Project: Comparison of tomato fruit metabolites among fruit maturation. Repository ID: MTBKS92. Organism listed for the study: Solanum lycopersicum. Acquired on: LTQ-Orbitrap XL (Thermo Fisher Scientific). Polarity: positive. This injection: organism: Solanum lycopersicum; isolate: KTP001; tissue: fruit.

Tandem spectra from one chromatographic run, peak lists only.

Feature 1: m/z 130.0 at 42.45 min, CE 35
83.8 | 190; 111.9 | 8; 129.8 | 1000

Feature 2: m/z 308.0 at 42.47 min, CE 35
201.8 | 72; 207.9 | 29; 243.9 | 346
244.9 | 61; 265.9 | 282; 279.9 | 668
289.9 | 57; 307.9 | 1000

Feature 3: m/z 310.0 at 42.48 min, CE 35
113.9 | 26; 201.7 | 27; 203.9 | 52
243.9 | 105; 245.8 | 221; 247.0 | 33
267.8 | 291; 282.0 | 630; 291.9 | 60
309.9 | 1000

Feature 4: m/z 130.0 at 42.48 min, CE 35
83.7 | 195; 111.9 | 9; 129.9 | 1000

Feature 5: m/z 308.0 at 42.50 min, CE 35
201.9 | 83; 207.9 | 22; 209.0 | 27
243.8 | 345; 244.9 | 60; 265.8 | 285
279.9 | 560; 290.1 | 39; 307.9 | 1000

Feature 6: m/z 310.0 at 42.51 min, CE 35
201.9 | 31; 203.9 | 60; 244.0 | 103
245.9 | 228; 247.0 | 34; 267.8 | 310
281.9 | 666; 292.0 | 76; 309.8 | 1000

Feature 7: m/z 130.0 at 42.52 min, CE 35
83.8 | 196; 111.9 | 10; 129.8 | 1000

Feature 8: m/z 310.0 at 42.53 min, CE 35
201.8 | 30; 203.8 | 62; 243.9 | 86
245.9 | 210; 247.0 | 32; 267.9 | 264
281.9 | 668; 292.0 | 55; 309.9 | 1000

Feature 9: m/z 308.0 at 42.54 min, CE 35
201.9 | 95; 207.8 | 32; 243.9 | 356
245.0 | 49; 266.0 | 288; 279.9 | 648
290.1 | 52; 307.9 | 1000

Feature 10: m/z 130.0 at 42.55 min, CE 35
83.8 | 173; 129.8 | 1000

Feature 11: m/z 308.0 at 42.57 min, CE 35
201.8 | 79; 243.9 | 340; 245.0 | 53
265.8 | 295; 279.9 | 652; 290.1 | 69
307.9 | 1000

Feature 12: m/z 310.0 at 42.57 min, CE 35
202.0 | 32; 203.8 | 61; 243.9 | 86
245.3 | 31; 245.9 | 216; 267.8 | 314
281.9 | 667; 291.9 | 69; 309.8 | 1000

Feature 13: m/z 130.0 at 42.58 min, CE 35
83.8 | 199; 129.8 | 1000

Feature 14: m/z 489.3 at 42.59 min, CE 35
147.0 | 204; 215.0 | 209; 221.0 | 209
233.1 | 203; 251.0 | 293; 269.0 | 70
289.1 | 228; 307.1 | 134; 325.1 | 1000
453.2 | 46; 471.2 | 717

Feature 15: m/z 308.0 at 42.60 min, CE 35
201.9 | 115; 209.0 | 28; 243.9 | 394
245.1 | 42; 265.8 | 296; 279.9 | 679
290.0 | 55; 307.9 | 1000

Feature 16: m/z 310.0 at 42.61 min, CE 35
203.9 | 45; 243.9 | 94; 246.0 | 216
247.0 | 29; 267.8 | 299; 281.9 | 684
292.0 | 86; 309.9 | 1000

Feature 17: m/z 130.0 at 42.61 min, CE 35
83.8 | 155; 129.8 | 1000

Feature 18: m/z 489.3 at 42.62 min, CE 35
146.9 | 245; 215.1 | 219; 220.9 | 215
233.1 | 244; 235.1 | 43; 251.1 | 289
269.0 | 80; 289.1 | 209; 307.2 | 133
325.1 | 1000; 453.2 | 52; 471.2 | 713

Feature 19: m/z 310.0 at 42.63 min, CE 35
203.9 | 70; 243.9 | 131; 245.2 | 30
245.9 | 203; 247.0 | 30; 267.8 | 302
281.9 | 677; 292.0 | 70; 309.9 | 1000

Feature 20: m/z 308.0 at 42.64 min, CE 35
201.9 | 77; 209.0 | 32; 243.9 | 346
245.0 | 57; 265.8 | 297; 280.0 | 629
290.1 | 54; 307.9 | 1000

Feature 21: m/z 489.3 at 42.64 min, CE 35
146.9 | 234; 215.0 | 224; 220.9 | 194
233.1 | 205; 251.1 | 271; 269.0 | 65
289.2 | 236; 307.1 | 110; 325.2 | 1000
471.2 | 651

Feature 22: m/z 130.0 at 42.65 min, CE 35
83.8 | 192; 129.9 | 1000

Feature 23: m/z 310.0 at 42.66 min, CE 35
201.8 | 35; 203.9 | 46; 244.0 | 141
245.9 | 240; 247.0 | 40; 268.0 | 245
281.9 | 692; 292.0 | 61; 309.9 | 1000

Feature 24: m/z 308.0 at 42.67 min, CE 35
201.9 | 93; 243.9 | 354; 245.0 | 53
265.8 | 300; 279.8 | 647; 290.0 | 53
291.0 | 26; 307.9 | 1000

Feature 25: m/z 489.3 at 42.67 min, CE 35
146.9 | 248; 215.1 | 244; 221.0 | 216
233.0 | 224; 251.0 | 272; 269.0 | 71
289.1 | 243; 307.2 | 163; 325.1 | 1000
453.3 | 40; 471.1 | 683

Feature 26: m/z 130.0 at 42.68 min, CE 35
83.8 | 148; 129.8 | 1000

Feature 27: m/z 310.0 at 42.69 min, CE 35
203.8 | 51; 243.9 | 141; 246.0 | 254
247.1 | 34; 267.8 | 281; 281.9 | 739
292.0 | 72; 309.9 | 1000

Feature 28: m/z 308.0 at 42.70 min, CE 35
201.9 | 96; 208.0 | 32; 208.9 | 33
243.9 | 358; 244.9 | 68; 265.9 | 298
279.9 | 644; 290.1 | 65; 307.9 | 1000

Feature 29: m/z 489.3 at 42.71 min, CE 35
146.9 | 258; 215.0 | 235; 221.1 | 200
233.1 | 226; 251.1 | 281; 269.0 | 75
289.2 | 238; 307.1 | 129; 325.2 | 1000
453.2 | 43; 471.2 | 680

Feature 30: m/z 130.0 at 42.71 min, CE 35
83.8 | 190; 129.8 | 1000

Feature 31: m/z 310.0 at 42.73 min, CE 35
201.9 | 27; 203.9 | 45; 243.9 | 115
246.0 | 220; 247.0 | 27; 267.8 | 275
282.0 | 657; 292.0 | 69; 309.9 | 1000

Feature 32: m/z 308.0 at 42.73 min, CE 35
174.9 | 28; 201.8 | 80; 207.9 | 26
243.9 | 321; 244.9 | 55; 265.8 | 235
279.9 | 603; 290.1 | 63; 307.9 | 1000

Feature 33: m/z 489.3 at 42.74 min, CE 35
146.9 | 234; 215.0 | 233; 221.1 | 221
233.2 | 220; 251.1 | 294; 269.1 | 63
289.1 | 207; 307.1 | 134; 325.1 | 1000
471.2 | 731

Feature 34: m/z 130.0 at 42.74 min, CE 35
83.8 | 183; 109.9 | 8; 112.0 | 10
129.8 | 1000

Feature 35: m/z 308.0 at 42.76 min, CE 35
201.9 | 95; 207.9 | 31; 209.0 | 27
243.9 | 332; 244.8 | 37; 265.8 | 301
279.9 | 664; 290.2 | 44; 307.9 | 1000

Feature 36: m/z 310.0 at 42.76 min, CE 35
203.9 | 67; 244.0 | 102; 245.9 | 252
246.9 | 41; 267.8 | 302; 281.9 | 706
292.2 | 48; 309.9 | 1000

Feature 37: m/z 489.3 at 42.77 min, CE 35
146.9 | 262; 215.1 | 233; 220.9 | 223
233.1 | 224; 251.1 | 302; 269.1 | 88
289.2 | 258; 307.3 | 136; 325.1 | 1000
453.2 | 62; 471.1 | 653

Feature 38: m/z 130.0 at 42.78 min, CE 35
83.8 | 157; 129.8 | 1000

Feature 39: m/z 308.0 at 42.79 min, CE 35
201.9 | 101; 243.9 | 383; 245.0 | 58
265.8 | 292; 279.9 | 690; 290.1 | 65
307.8 | 1000

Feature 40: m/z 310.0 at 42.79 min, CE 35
201.9 | 30; 203.9 | 64; 243.9 | 110
246.0 | 221; 247.0 | 31; 267.8 | 300
281.9 | 719; 291.9 | 70; 309.9 | 1000

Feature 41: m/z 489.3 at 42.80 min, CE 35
146.8 | 228; 215.0 | 247; 220.9 | 213
233.1 | 230; 235.0 | 46; 251.1 | 275
269.1 | 69; 289.1 | 237; 307.2 | 142
325.1 | 1000; 453.3 | 49; 471.3 | 675

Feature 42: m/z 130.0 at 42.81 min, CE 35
83.8 | 192; 111.9 | 9; 129.8 | 1000

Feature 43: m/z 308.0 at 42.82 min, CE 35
201.9 | 80; 207.9 | 26; 209.0 | 27
243.9 | 334; 245.0 | 42; 265.8 | 286
279.9 | 608; 290.1 | 59; 307.9 | 1000

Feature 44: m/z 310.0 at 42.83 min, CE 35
201.8 | 27; 203.9 | 51; 244.0 | 100
245.8 | 239; 246.9 | 32; 267.8 | 275
281.9 | 632; 292.0 | 51; 309.9 | 1000

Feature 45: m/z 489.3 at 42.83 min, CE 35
146.9 | 229; 215.0 | 243; 221.0 | 241
233.2 | 254; 251.0 | 280; 269.1 | 63
289.2 | 247; 307.2 | 140; 325.1 | 1000
453.3 | 46; 471.2 | 626

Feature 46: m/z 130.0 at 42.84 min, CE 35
83.8 | 195; 111.9 | 9; 129.8 | 1000

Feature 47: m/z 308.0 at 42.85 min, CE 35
201.8 | 74; 207.9 | 32; 243.9 | 345
245.0 | 62; 265.9 | 291; 279.9 | 636
290.0 | 68; 307.9 | 1000

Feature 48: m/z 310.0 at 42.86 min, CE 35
203.9 | 70; 243.9 | 120; 245.9 | 246
247.1 | 34; 267.8 | 289; 281.9 | 675
292.1 | 67; 309.9 | 1000

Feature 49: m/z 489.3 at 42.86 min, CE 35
146.9 | 248; 215.0 | 257; 221.0 | 179
233.1 | 230; 235.1 | 42; 251.1 | 301
269.0 | 81; 289.1 | 253; 307.1 | 162
325.2 | 1000; 453.2 | 44; 471.2 | 609

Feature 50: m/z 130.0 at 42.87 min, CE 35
83.8 | 197; 111.9 | 10; 129.8 | 1000

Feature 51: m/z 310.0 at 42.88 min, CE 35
201.9 | 28; 203.9 | 66; 243.9 | 121
245.9 | 210; 246.9 | 48; 267.8 | 327
281.9 | 611; 292.0 | 50; 309.8 | 1000

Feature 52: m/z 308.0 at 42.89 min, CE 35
201.9 | 93; 208.1 | 36; 243.9 | 371
245.0 | 60; 265.8 | 286; 279.8 | 703
290.1 | 62; 307.9 | 1000

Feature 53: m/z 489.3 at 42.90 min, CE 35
146.9 | 255; 215.1 | 250; 220.9 | 201
233.1 | 230; 251.1 | 281; 269.0 | 79
289.1 | 245; 307.1 | 129; 325.1 | 1000
471.2 | 609

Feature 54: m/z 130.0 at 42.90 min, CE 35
83.8 | 188; 121.3 | 11; 129.8 | 1000

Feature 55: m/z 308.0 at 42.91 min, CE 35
201.9 | 97; 208.0 | 28; 209.0 | 39
243.9 | 341; 244.9 | 65; 265.8 | 311
279.9 | 591; 290.0 | 56; 307.9 | 1000

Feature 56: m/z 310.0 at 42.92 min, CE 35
201.9 | 38; 203.9 | 57; 243.9 | 107
245.1 | 26; 245.9 | 235; 267.8 | 310
281.9 | 648; 292.0 | 60; 309.9 | 1000

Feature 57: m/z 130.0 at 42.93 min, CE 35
83.8 | 193; 129.8 | 1000

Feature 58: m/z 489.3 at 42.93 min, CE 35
146.9 | 235; 215.0 | 259; 221.0 | 174
233.2 | 227; 251.0 | 271; 269.0 | 96
289.1 | 219; 307.2 | 115; 325.1 | 1000
453.3 | 45; 471.2 | 581

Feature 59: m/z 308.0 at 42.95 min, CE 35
201.9 | 114; 209.1 | 33; 243.9 | 378
245.0 | 42; 265.8 | 288; 279.9 | 649
290.2 | 54; 307.9 | 1000

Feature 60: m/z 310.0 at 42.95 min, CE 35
201.8 | 32; 203.8 | 64; 243.9 | 117
245.9 | 210; 247.0 | 32; 267.8 | 288
281.9 | 690; 292.1 | 50; 309.8 | 1000

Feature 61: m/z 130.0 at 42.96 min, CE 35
83.8 | 188; 129.8 | 1000

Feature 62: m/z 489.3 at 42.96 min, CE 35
146.8 | 222; 215.1 | 238; 220.9 | 187
233.1 | 241; 251.1 | 349; 269.0 | 93
271.1 | 49; 289.1 | 242; 307.2 | 164
325.1 | 1000; 453.2 | 43; 471.2 | 597

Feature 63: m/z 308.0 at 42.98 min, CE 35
201.9 | 96; 207.9 | 31; 208.9 | 27
243.9 | 368; 244.9 | 56; 265.8 | 294
279.9 | 607; 290.0 | 54; 307.9 | 1000
